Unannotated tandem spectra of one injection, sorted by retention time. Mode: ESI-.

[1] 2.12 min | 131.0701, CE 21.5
53.9924 (5%)
71.0181 (12%)
71.0223 (16%)
85.0644 (16%)
87.0438 (28%)
98.9378 (8%)
99.9243 (66%)
113.9249 (100%)
131.0701 (31%)

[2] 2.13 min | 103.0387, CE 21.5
57.0331 (50%)
70.1028 (9%)
89.9235 (9%)
99.9245 (15%)
100.9245 (100%)
103.0385 (37%)

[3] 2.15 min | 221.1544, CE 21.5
69.0332 (10%)
71.0487 (18%)
121.0282 (12%)
134.0357 (8%)
147.0072 (3%)
149.0962 (12%)
159.8842 (4%)
160.8913 (6%)
161.8931 (2%)
177.0915 (13%)
188.8871 (6%)
189.8882 (2%)
197.2471 (2%)
211.7723 (2%)
221.1543 (100%)

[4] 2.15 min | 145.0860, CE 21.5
99.9243 (8%)
100.9322 (72%)
101.9325 (8%)
115.9194 (100%)
116.9195 (8%)
116.9273 (5%)

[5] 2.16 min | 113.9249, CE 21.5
68.9943 (27%)
69.9976 (25%)
97.9298 (12%)
113.9249 (100%)

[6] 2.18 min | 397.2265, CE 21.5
70.6244 (3%)
70.6287 (4%)
77.7214 (1%)
166.5184 (1%)
189.6359 (1%)
194.7462 (1%)
240.3411 (1%)
246.2515 (1%)
262.4232 (1%)
265.5502 (1%)
397.2266 (100%)

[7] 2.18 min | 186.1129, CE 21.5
59.0124 (4%)
99.9241 (6%)
116.9261 (4%)
125.0959 (67%)
142.8971 (6%)
157.9419 (4%)
158.8919 (7%)
186.1126 (100%)

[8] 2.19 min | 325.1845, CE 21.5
70.4345 (2%)
325.1844 (100%)

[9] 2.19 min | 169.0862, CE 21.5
71.0488 (6%)
97.0646 (6%)
125.0595 (5%)
125.0959 (100%)
169.0860 (30%)

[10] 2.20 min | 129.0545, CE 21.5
54.0437 (26%)
57.0330 (48%)
67.0173 (45%)
80.0746 (29%)
84.9835 (36%)
85.0279 (78%)
99.9244 (100%)
101.0229 (39%)
114.0956 (24%)
129.0543 (78%)

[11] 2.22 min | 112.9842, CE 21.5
68.9943 (100%)
112.9842 (10%)

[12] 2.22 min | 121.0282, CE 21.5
69.4033 (13%)
108.0201 (1%)
121.0282 (100%)

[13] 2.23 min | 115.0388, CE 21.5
68.9942 (8%)
97.9300 (10%)
99.9243 (100%)

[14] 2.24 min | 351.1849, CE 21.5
82.9443 (4%)
96.9586 (48%)
103.9413 (4%)
161.8343 (4%)
249.8308 (5%)
254.7459 (6%)
351.1845 (100%)

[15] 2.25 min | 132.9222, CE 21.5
100.9322 (8%)
115.9194 (100%)
116.9196 (5%)
132.9222 (20%)

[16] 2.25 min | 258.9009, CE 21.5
99.9243 (5%)
200.8582 (100%)

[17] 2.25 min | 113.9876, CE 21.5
68.9942 (100%)
69.9976 (74%)
97.9299 (43%)
113.9876 (19%)

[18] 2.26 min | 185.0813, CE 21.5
123.0804 (17%)
125.0958 (19%)
140.8986 (21%)
141.0910 (98%)
156.8936 (32%)
185.0816 (100%)

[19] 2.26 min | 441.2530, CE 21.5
84.8932 (2%)
112.9843 (16%)
293.1792 (10%)
313.1379 (2%)
394.3508 (2%)
441.2527 (100%)

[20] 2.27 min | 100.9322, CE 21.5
99.9244 (32%)
100.9027 (1%)
100.9246 (39%)
100.9322 (100%)

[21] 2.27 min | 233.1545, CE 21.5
57.0331 (1%)
59.0491 (1%)
72.9917 (1%)
78.9281 (1%)
83.0492 (1%)
85.0285 (1%)
99.0072 (2%)
111.0072 (2%)
115.0022 (1%)
129.0182 (3%)
145.0127 (1%)
165.1243 (1%)
188.9424 (1%)
229.1283 (1%)
233.1544 (100%)

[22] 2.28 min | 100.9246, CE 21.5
83.9294 (1%)
100.9246 (100%)

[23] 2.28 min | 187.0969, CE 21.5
59.0122 (2%)
97.9299 (3%)
98.9379 (4%)
99.9242 (3%)
113.9249 (7%)
115.9190 (2%)
116.9265 (2%)
125.0959 (43%)
126.0988 (3%)
141.1277 (2%)
142.8966 (2%)
143.1067 (2%)
143.8979 (5%)
158.8923 (5%)
159.8927 (6%)
187.0969 (100%)

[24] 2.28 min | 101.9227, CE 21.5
99.9243 (100%)
101.9226 (38%)

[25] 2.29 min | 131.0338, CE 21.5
85.0645 (13%)
87.0436 (34%)
95.0950 (4%)
98.9375 (5%)
99.9243 (51%)
113.9249 (100%)
131.0338 (16%)

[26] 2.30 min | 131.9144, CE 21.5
99.9243 (11%)
100.9320 (5%)
115.9194 (100%)

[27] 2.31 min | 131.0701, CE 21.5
59.0124 (6%)
85.0644 (8%)
87.0437 (23%)
98.9376 (9%)
99.9244 (52%)
113.9250 (100%)
131.0702 (17%)

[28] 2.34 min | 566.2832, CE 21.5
68.9942 (10%)
70.8993 (8%)
70.9035 (8%)
112.9842 (100%)
113.9880 (6%)
279.2319 (13%)
280.2363 (12%)
281.2394 (15%)
505.3141 (8%)
506.3157 (57%)

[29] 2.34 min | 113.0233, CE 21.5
68.9943 (100%)

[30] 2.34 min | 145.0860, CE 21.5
99.9242 (9%)
100.9322 (80%)
101.9324 (9%)
115.9194 (100%)
116.9193 (12%)
116.9273 (5%)

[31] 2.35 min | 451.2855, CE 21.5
451.1548 (1%)
451.1810 (1%)
451.2856 (100%)
451.3901 (1%)
451.4167 (1%)

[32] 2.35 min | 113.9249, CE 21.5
50.9038 (1%)
68.9943 (18%)
69.9976 (16%)
74.1005 (1%)
94.0818 (1%)
97.9299 (13%)
113.9249 (100%)

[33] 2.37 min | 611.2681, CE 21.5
97.0034 (8%)
100.9323 (17%)
115.9193 (29%)
158.9746 (100%)
195.8700 (9%)
212.9570 (12%)
468.9184 (10%)

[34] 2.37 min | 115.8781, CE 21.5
99.9244 (100%)

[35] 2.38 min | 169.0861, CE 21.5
71.0484 (5%)
125.0595 (5%)
125.0958 (100%)
169.0861 (30%)

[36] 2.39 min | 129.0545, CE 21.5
67.0175 (18%)
69.0462 (16%)
70.9541 (100%)
84.9368 (17%)
84.9607 (16%)
84.9836 (32%)
85.0281 (59%)
99.9245 (84%)
129.0546 (38%)

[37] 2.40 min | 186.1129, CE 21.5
102.9224 (4%)
125.0959 (72%)
139.8881 (4%)
142.8973 (7%)
152.1384 (4%)
158.8918 (10%)
170.0653 (4%)
186.1127 (100%)

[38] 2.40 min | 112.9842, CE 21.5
68.9943 (100%)
69.1129 (5%)
112.9843 (10%)

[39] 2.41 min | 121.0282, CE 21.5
80.0546 (1%)
103.0027 (1%)
121.0282 (100%)

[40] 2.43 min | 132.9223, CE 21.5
100.9323 (10%)
115.9194 (100%)
116.9195 (5%)
132.9223 (20%)

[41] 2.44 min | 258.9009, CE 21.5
99.9243 (5%)
200.8583 (100%)

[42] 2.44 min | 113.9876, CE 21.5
68.9942 (100%)
69.9976 (78%)
97.9299 (68%)
113.9875 (16%)

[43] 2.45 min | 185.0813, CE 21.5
70.9557 (40%)
71.9230 (7%)
99.9242 (14%)
125.0958 (19%)
138.8907 (7%)
140.8986 (30%)
141.0910 (100%)
156.8941 (43%)
185.0814 (83%)

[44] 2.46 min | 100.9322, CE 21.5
99.9244 (31%)
100.9247 (35%)
100.9322 (100%)
100.9632 (1%)

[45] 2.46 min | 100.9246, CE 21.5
99.9244 (36%)
100.9026 (1%)
100.9246 (40%)
100.9322 (100%)
100.9657 (1%)

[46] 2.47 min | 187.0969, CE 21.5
59.0123 (3%)
97.9300 (4%)
98.9375 (3%)
99.9242 (3%)
100.9322 (3%)
113.9249 (9%)
115.9194 (2%)
116.9274 (2%)
125.0959 (46%)
142.8967 (3%)
142.9280 (4%)
143.0707 (2%)
143.8978 (6%)
158.8921 (6%)
159.8930 (7%)
162.8044 (2%)
162.8180 (2%)
187.0969 (100%)

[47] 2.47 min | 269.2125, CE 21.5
218.8922 (3%)
269.2126 (100%)

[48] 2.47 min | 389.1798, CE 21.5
91.9820 (7%)
125.0054 (100%)
171.1007 (8%)
258.0345 (8%)
343.2689 (28%)

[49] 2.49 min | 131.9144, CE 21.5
99.9243 (9%)
100.9322 (5%)
115.9194 (100%)

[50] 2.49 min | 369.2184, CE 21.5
67.9710 (65%)
135.9332 (62%)
233.1656 (100%)
295.1828 (99%)
308.8595 (75%)
316.6713 (63%)

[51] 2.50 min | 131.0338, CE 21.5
85.0643 (11%)
87.0436 (18%)
98.9379 (7%)
99.9244 (46%)
113.9249 (100%)
131.0338 (10%)

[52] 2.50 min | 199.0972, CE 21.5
70.0883 (100%)
96.9246 (37%)
97.9297 (10%)
99.9243 (30%)
110.9419 (56%)
152.9151 (22%)
154.8941 (19%)
155.1070 (71%)
155.8924 (13%)
156.8934 (22%)
182.7809 (12%)
199.0967 (69%)

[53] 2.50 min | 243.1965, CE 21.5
59.0122 (18%)
112.9844 (6%)
124.9754 (5%)
184.8627 (6%)
199.8503 (15%)
215.8457 (7%)
243.1965 (100%)

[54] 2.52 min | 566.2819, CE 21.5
68.9942 (10%)
112.9842 (100%)
213.1924 (4%)
270.8720 (6%)
279.2314 (10%)
280.2364 (8%)
281.2416 (4%)
505.3127 (6%)
506.3157 (61%)

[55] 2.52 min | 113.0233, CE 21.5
68.9943 (100%)

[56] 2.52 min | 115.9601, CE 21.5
70.5117 (14%)
99.9243 (100%)

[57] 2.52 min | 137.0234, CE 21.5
93.0329 (76%)
96.8975 (11%)
108.0201 (12%)
137.0234 (100%)

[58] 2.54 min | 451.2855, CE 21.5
451.1542 (1%)
451.1810 (1%)
451.2856 (100%)
451.3899 (1%)
451.4163 (1%)

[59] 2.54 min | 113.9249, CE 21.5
68.9942 (18%)
69.9976 (16%)
97.9300 (11%)
113.9249 (100%)

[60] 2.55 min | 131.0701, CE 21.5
85.0643 (10%)
87.0437 (13%)
98.9377 (7%)
99.9244 (57%)
113.9249 (100%)
131.0700 (18%)

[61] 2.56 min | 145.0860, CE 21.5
71.0558 (6%)
99.9244 (10%)
100.9322 (82%)
101.9324 (7%)
115.9194 (100%)
116.9195 (11%)
116.9272 (5%)

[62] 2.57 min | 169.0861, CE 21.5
125.0596 (8%)
125.0959 (100%)
169.0864 (29%)

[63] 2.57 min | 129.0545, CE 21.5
57.0332 (21%)
70.9876 (92%)
84.9840 (26%)
85.0283 (35%)
99.9244 (100%)
120.1170 (17%)
129.0545 (45%)

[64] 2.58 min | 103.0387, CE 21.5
57.0332 (40%)
71.0183 (19%)
71.0224 (12%)
99.9245 (21%)
100.9247 (100%)
103.0389 (23%)

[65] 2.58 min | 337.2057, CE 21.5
52.0657 (2%)
75.0034 (3%)
75.0072 (5%)
246.8234 (8%)
337.2057 (100%)

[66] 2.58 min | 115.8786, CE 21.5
69.2964 (23%)
69.3007 (14%)
99.9243 (100%)

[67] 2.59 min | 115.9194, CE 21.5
70.9016 (1%)
99.9244 (10%)
115.9194 (100%)

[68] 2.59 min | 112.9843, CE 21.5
68.9943 (100%)
69.1132 (6%)
112.9843 (10%)

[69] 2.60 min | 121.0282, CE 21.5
94.0282 (2%)
104.9865 (1%)
121.0282 (100%)

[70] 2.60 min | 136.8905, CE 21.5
66.8921 (2%)
93.0332 (6%)
127.8617 (2%)
136.8905 (100%)

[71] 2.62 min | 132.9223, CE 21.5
100.9322 (9%)
115.9194 (100%)
116.9195 (4%)
132.9222 (20%)

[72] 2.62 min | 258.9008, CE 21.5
99.9243 (5%)
200.8583 (100%)

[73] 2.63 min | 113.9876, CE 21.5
68.9943 (100%)
69.9976 (84%)
97.9299 (64%)
113.9877 (12%)

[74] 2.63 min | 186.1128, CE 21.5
51.9167 (3%)
58.8887 (3%)
66.0788 (4%)
125.0959 (59%)
139.8874 (4%)
141.9037 (4%)
158.8920 (11%)
186.1127 (100%)

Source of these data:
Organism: Solanum lycopersicum
Mass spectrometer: Thermo Q Exactive Plus Orbitrap
Strain: Moneymaker
Material: roots
Extract: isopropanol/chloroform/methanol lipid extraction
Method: C30 reversed phase, negative mode
Treatment: hypoxia (48 h waterlogging)
Sample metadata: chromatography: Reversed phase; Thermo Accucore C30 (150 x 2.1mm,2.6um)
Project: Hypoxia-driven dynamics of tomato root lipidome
